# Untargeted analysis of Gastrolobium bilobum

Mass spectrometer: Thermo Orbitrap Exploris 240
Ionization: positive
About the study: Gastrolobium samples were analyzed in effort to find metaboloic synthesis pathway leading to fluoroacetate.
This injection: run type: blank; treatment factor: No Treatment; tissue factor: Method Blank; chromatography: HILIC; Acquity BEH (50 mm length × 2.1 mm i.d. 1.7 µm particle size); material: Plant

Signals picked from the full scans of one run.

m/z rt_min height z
175.1310 0.74 8.5e4 -
175.0825 0.74 7.1e4 -
88.0756 0.75 7.2e5 -
88.1120 0.75 7.0e5 -
64.0158 0.75 5.9e5 -
200.2373 0.75 4.6e4 -
258.2791 0.75 3.9e4 -
102.1276 0.75 6.9e5 -
199.9753 0.75 4.1e4 -
80.0369 0.75 2.1e6 -
60.0556 0.75 6.6e5 -
159.0997 0.75 4.1e4 -
82.0525 0.76 1.5e6 -
55.0416 0.76 1.5e6 -
88.1120 0.76 8.5e5 -
208.1080 0.76 1.7e5 -
244.2271 0.76 3.9e4 -
124.0868 0.76 1.1e6 -
108.0681 0.76 7.7e5 -
82.0481 0.76 6.3e5 -
75.0553 0.76 2.0e5 -
314.1611 0.76 5.9e4 -
106.0525 0.76 4.4e4 -
84.0574 0.76 4.2e4 -
55.0416 0.76 1.7e6 -
206.0668 0.77 5.4e4 -
133.0793 0.77 7.4e4 -
80.0370 0.77 1.9e6 -
60.0637 0.77 9.8e5 -
139.1229 0.77 4.7e4 -
79.0291 0.77 8.4e5 -
102.1276 0.77 7.7e5 -
202.0727 0.77 4.2e4 -
156.1383 0.77 1.0e5 -
82.0524 0.78 9.6e5 -
438.2274 0.78 1.8e5 -
60.0557 0.78 6.8e5 -
452.3945 0.78 4.4e4 -
60.0444 0.78 1.2e6 -
100.1120 0.78 8.6e5 -
82.0481 0.78 6.2e5 -
83.0617 0.78 4.7e4 -
96.0557 0.78 4.2e4 -
88.1120 0.78 8.5e5 -
213.0845 0.78 5.5e4 -
257.1790 0.78 3.8e4 -
198.1278 0.79 3.8e4 -
88.0758 0.79 6.3e5 -
192.1594 0.79 1.1e6 1
82.0525 0.80 1.6e6 -
55.0416 0.80 1.6e6 -
187.1263 0.80 2.4e5 -
60.0444 0.80 1.3e6 -
102.1276 0.80 6.7e5 -
93.0447 0.80 7.2e4 -
184.1444 0.80 5.2e4 -
232.1468 0.80 4.7e4 -
89.0790 0.80 5.0e4 -
55.0416 0.80 1.4e6 -
79.0291 0.80 8.7e5 -
60.0560 0.80 6.5e5 -
68.0387 0.80 3.8e4 -
60.0637 0.81 1.0e6 -
64.0158 0.81 6.1e5 -
136.0617 0.81 6.0e4 -
124.0868 0.81 1.1e6 -
82.0481 0.81 6.7e5 -
97.0396 0.81 3.4e5 -
53.0260 0.81 2.1e5 -
84.0637 0.81 1.5e5 -
146.0812 0.82 4.9e4 -
97.0759 0.82 1.6e5 -
82.0525 0.82 1.6e6 -
82.0480 0.82 6.5e5 -
55.0372 0.82 1.1e6 -
79.0291 0.82 8.8e5 -
108.0681 0.82 7.4e5 -
432.2803 0.83 4.1e4 -
196.1261 0.83 3.9e4 -
88.0756 0.83 7.1e5 -
100.0756 0.83 7.2e4 -
120.0555 0.84 1.4e5 -
227.0325 0.84 6.4e4 -
336.3109 0.84 7.9e4 -
198.1601 0.84 6.7e4 -
189.0698 0.84 4.9e4 -
60.0444 0.84 1.3e6 -
88.1120 0.84 7.6e5 -
144.1131 0.85 4.5e4 -
590.3997 0.85 4.3e4 -
60.0556 0.85 6.2e5 -
75.0553 0.85 2.1e5 -
139.9147 0.85 4.1e4 -
80.0369 0.86 2.2e6 -
55.0416 0.86 1.6e6 -
440.1252 0.86 5.6e4 -
493.3488 0.86 4.5e4 -
244.2271 0.86 4.2e4 -
64.0158 0.86 6.3e5 -
232.1694 0.86 3.8e4 -
438.1271 0.86 4.9e4 -
201.9757 0.86 3.9e4 -
102.1276 0.87 8.4e5 -
94.0525 0.87 4.7e5 -
83.0604 0.87 1.9e6 -
171.1443 0.87 3.8e4 -
60.0444 0.88 1.3e6 -
64.0158 0.88 5.8e5 -
337.1966 0.88 7.4e4 -
212.0697 0.88 6.5e4 -
272.1700 0.88 4.9e4 -
82.0525 0.88 1.6e6 -
55.0417 0.88 1.5e6 -
100.1120 0.88 8.6e5 -
223.2168 0.88 4.0e4 -
79.0291 0.88 8.1e5 -
66.0338 0.88 7.0e5 -
94.0525 0.88 4.4e5 -
68.0495 0.88 2.1e5 -
393.3389 0.88 5.1e4 -
144.1131 0.88 3.9e4 -
64.0158 0.89 6.2e5 -
193.1628 0.89 4.4e4 -
88.1120 0.89 8.0e5 -
272.1856 0.89 5.4e4 -
289.2372 0.89 4.7e4 -
88.0759 0.89 5.8e5 -
151.0965 0.89 4.4e4 -
80.0369 0.89 2.2e6 -
84.0637 0.89 1.4e5 -
166.1168 0.89 1.1e5 -
60.0444 0.90 1.1e6 -
118.1225 0.90 5.4e4 -
64.0158 0.90 5.8e5 -
60.0564 0.90 5.8e5 -
163.1229 0.90 3.8e4 -
55.0416 0.90 1.5e6 -
82.0481 0.91 6.2e5 -
178.8809 0.91 5.4e4 -
60.0444 0.91 1.1e6 -
133.0793 0.91 9.6e4 -
189.0698 0.91 4.0e4 -
204.0840 0.91 4.5e4 -
188.1293 0.91 3.7e4 -
304.1907 0.91 1.1e5 -
493.3489 0.92 5.1e4 -
468.3896 0.92 4.8e4 -
139.0501 0.92 4.1e4 -
192.9443 0.92 4.0e4 -
94.0525 0.92 4.1e5 -
232.1467 0.92 4.6e4 -
83.0604 0.92 1.9e6 -
64.0158 0.92 6.1e5 -
60.0444 0.93 1.1e6 -
100.1120 0.93 8.4e5 -
590.3998 0.93 4.6e4 -
200.2372 0.93 4.3e4 -
176.1392 0.93 3.8e4 -
82.0525 0.93 1.6e6 -
79.0291 0.93 8.7e5 -
84.0807 0.93 2.9e5 -
204.0889 0.93 4.6e4 -
258.1700 0.93 4.0e4 -
60.0559 0.94 5.8e5 -
208.9183 0.94 6.0e4 -
169.1699 0.94 4.1e4 -
83.0604 0.94 1.8e6 -
162.9070 0.94 4.6e4 -
82.0481 0.94 6.4e5 -
94.0525 0.94 4.7e5 -
55.0416 0.95 1.5e6 -
82.0525 0.95 1.5e6 -
124.0868 0.95 1.1e6 -
108.0681 0.95 7.4e5 -
60.0560 0.95 6.3e5 -
378.2034 0.95 3.9e4 -
257.2333 0.95 3.8e4 -
64.0157 0.95 5.8e5 -
80.0369 0.95 1.9e6 -
72.0444 0.95 5.0e4 -
244.2270 0.95 4.8e4 -
80.0369 0.96 2.1e6 -
55.0416 0.96 1.6e6 -
102.1276 0.96 7.8e5 -
94.0525 0.96 4.3e5 -
79.0291 0.96 8.0e5 -
68.0495 0.96 2.3e5 -
452.3944 0.96 4.3e4 -
82.0525 0.96 1.5e6 -
64.0158 0.96 5.8e5 -
88.1120 0.96 8.1e5 -
227.0269 0.96 3.9e5 -
227.0353 0.96 2.0e5 -
107.9667 0.96 9.6e4 -
284.3312 0.96 4.1e4 -
104.1069 0.97 4.1e4 -
204.0889 0.97 4.4e4 -
196.1695 0.97 4.4e4 -
60.0444 0.97 1.2e6 -
79.0290 0.97 7.7e5 -
107.0603 0.97 5.5e4 -
200.2372 0.97 4.0e4 -
55.0372 0.97 1.2e6 -
100.1120 0.97 8.6e5 -
88.1120 0.97 8.5e5 -
108.0681 0.97 7.2e5 -
116.1069 0.97 5.1e4 -
230.1331 0.98 5.5e4 -
82.0525 0.98 1.5e6 -
55.0416 0.98 1.5e6 -
60.0444 0.98 1.2e6 -
79.0290 0.98 7.5e5 -
139.9147 0.98 4.6e4 -
64.0158 0.99 6.3e5 -
318.3003 0.99 4.8e4 -
88.0759 0.99 6.6e5 -
108.0681 1.00 7.0e5 -
66.0338 1.00 6.9e5 -
272.1700 1.00 3.8e4 -
55.0416 1.00 1.5e6 -
64.0158 1.00 6.2e5 -
118.0862 1.00 1.1e5 -
198.1277 1.00 4.3e4 -
192.9443 1.01 4.1e4 -
242.9254 1.01 4.0e4 -
64.0158 1.01 7.1e5 -
60.0556 1.01 6.1e5 -
123.9407 1.01 8.6e4 -
82.0481 1.02 6.2e5 -
290.1611 1.02 4.0e4 -
265.1861 1.02 3.8e4 -
204.0841 1.02 4.7e4 -
195.1104 1.02 4.6e4 -
182.1651 1.02 4.0e4 -
196.1261 1.02 3.8e4 -
55.0416 1.03 1.5e6 1
108.0681 1.03 7.2e5 -
75.0998 1.03 1.6e5 -
101.0708 1.03 7.1e4 -
189.0698 1.03 4.5e4 -
80.0369 1.03 2.2e6 -
82.0526 1.03 1.4e6 -
352.3210 1.03 3.8e4 -
61.0477 1.03 3.7e4 -
102.1276 1.03 8.4e5 -
318.3001 1.04 5.1e4 -
79.0291 1.04 8.8e5 -
82.0481 1.04 6.5e5 -
60.0556 1.04 6.3e5 -
94.0525 1.04 4.4e5 1
60.0444 1.04 1.4e6 -
66.0338 1.04 6.8e5 -
89.0790 1.04 4.3e4 -
115.1229 1.05 1.5e5 -
159.0998 1.05 3.7e4 -
332.3311 1.05 8.9e4 -
178.0354 1.05 4.1e4 -
108.0681 1.05 7.1e5 -
60.0564 1.05 6.2e5 -
55.0416 1.05 1.4e6 -
82.0481 1.05 5.7e5 -
173.0783 1.05 5.4e4 -
166.1066 1.05 5.0e4 -
184.1443 1.06 4.7e4 -
88.1120 1.06 1.0e6 -
55.0373 1.06 8.6e5 -
100.1120 1.06 8.1e5 -
304.2997 1.06 9.9e4 -
227.1754 1.06 5.3e4 -
124.0868 1.06 1.3e6 -
163.1329 1.06 3.8e4 -
80.0369 1.07 2.2e6 -
64.0158 1.07 5.6e5 -
104.1068 1.07 2.5e5 -
378.2035 1.07 4.7e4 -
493.3496 1.07 4.7e4 -
178.8808 1.07 4.8e4 -
60.0556 1.07 6.4e5 -
107.9667 1.08 1.0e5 -
242.0964 1.08 5.1e4 -
200.2372 1.08 4.7e4 -
195.1856 1.08 4.1e4 -
79.0291 1.08 8.4e5 -
126.1364 1.08 6.7e4 -
232.1695 1.08 4.9e4 -
55.0417 1.08 1.5e6 -
223.2168 1.08 4.6e4 -
156.1131 1.08 4.5e4 -
60.0563 1.08 6.5e5 -
89.0790 1.08 4.8e4 -
717.9593 1.08 4.4e4 -
189.0698 1.08 4.0e4 -
213.1135 1.09 1.5e5 -
72.0444 1.09 5.8e4 -
209.2011 1.09 5.5e4 -
180.9897 1.09 5.4e4 -
172.9563 1.09 4.2e4 -
104.1069 1.09 8.8e5 1
228.2322 1.09 4.1e4 -
96.0636 1.09 2.0e5 -
319.1665 1.09 1.1e5 -
387.1799 1.09 4.0e4 -
283.1750 1.09 3.8e4 -
82.0525 1.09 1.5e6 -
79.0291 1.09 8.2e5 -
108.0681 1.09 7.3e5 -
183.1240 1.09 6.4e4 -
166.1066 1.09 4.2e4 -
60.0638 1.10 1.2e6 -
82.0526 1.10 9.2e5 -
127.0728 1.10 9.0e5 -
88.0756 1.10 6.7e5 -
189.1021 1.10 6.7e4 -
204.0841 1.10 4.3e4 -
139.9146 1.10 3.8e4 -
64.0158 1.10 5.8e5 -
212.1492 1.10 1.2e5 -
83.0620 1.10 4.1e4 -
526.4318 1.10 3.9e4 -
105.0423 1.10 3.9e4 -
196.1261 1.10 5.6e4 -
55.0416 1.11 1.5e6 -
60.0637 1.11 1.3e6 -
75.0998 1.11 1.8e5 -
275.2773 1.11 8.4e4 -
151.0964 1.11 5.1e4 -
301.2051 1.11 3.9e4 -
66.0338 1.11 7.0e5 -
94.0525 1.11 4.2e5 -
175.1884 1.11 3.8e4 -
127.0726 1.11 1.4e6 1
344.2279 1.11 1.8e5 -
153.0770 1.11 7.0e4 -
210.1964 1.11 4.4e4 -
96.0574 1.11 3.9e4 -
227.0334 1.11 5.5e4 -
493.3489 1.11 4.5e4 -
278.0670 1.12 1.1e5 2
390.2274 1.12 3.8e4 -
79.0291 1.12 7.1e5 -
274.2741 1.12 4.5e5 -
318.3002 1.12 6.6e4 -
106.0525 1.12 5.0e4 -
300.2016 1.12 3.0e5 -
388.2540 1.12 8.6e4 -
198.1278 1.12 4.7e4 -
181.1699 1.12 4.6e4 -
302.3052 1.12 4.4e4 -
257.2334 1.12 4.1e4 -
118.0862 1.13 2.3e5 -
232.1467 1.13 5.8e4 -
364.3422 1.13 4.7e4 -
284.3309 1.13 3.7e4 -
124.0868 1.13 1.4e6 -
82.0525 1.13 1.3e6 -
290.2690 1.13 4.9e4 -
156.1130 1.13 4.2e4 -
242.0963 1.13 4.1e4 -
55.0417 1.13 1.5e6 -
108.0681 1.13 6.3e5 -
66.0338 1.13 6.2e5 -
125.0709 1.13 1.1e5 -
387.1801 1.13 3.9e4 -
246.2427 1.13 1.1e5 -
424.3633 1.13 6.8e4 -
244.1907 1.13 4.6e4 -
196.1697 1.13 4.2e4 -
301.2047 1.13 3.9e4 -
258.2788 1.13 3.8e4 -
88.0756 1.14 6.9e5 -
159.0997 1.14 4.2e4 -
476.3062 1.14 3.8e4 -
88.1121 1.14 1.2e6 -
80.0369 1.14 1.9e6 -
257.1787 1.14 4.4e4 -
82.0525 1.14 1.4e6 -
79.0291 1.14 8.4e5 -
108.0681 1.14 7.0e5 -
94.0525 1.14 4.5e5 -
60.0556 1.15 8.6e5 -
244.2272 1.15 5.6e4 -
168.1577 1.15 4.4e4 -
60.0637 1.15 1.4e6 -
102.1276 1.15 1.3e6 -
227.0339 1.15 6.5e4 -
265.6235 1.15 5.5e4 -
405.2102 1.15 4.0e4 -
82.0525 1.15 1.5e6 -
88.0756 1.15 6.4e5 -
383.7639 1.15 7.4e4 -
432.2799 1.15 6.9e4 -
393.3388 1.15 6.1e4 -
55.0417 1.16 1.5e6 -
108.0681 1.16 6.5e5 -
66.0338 1.16 6.5e5 -
82.0480 1.16 5.8e5 -
94.0525 1.16 3.9e5 -
138.0661 1.16 2.5e5 -
218.2114 1.16 1.8e5 -
124.0868 1.16 1.6e6 -
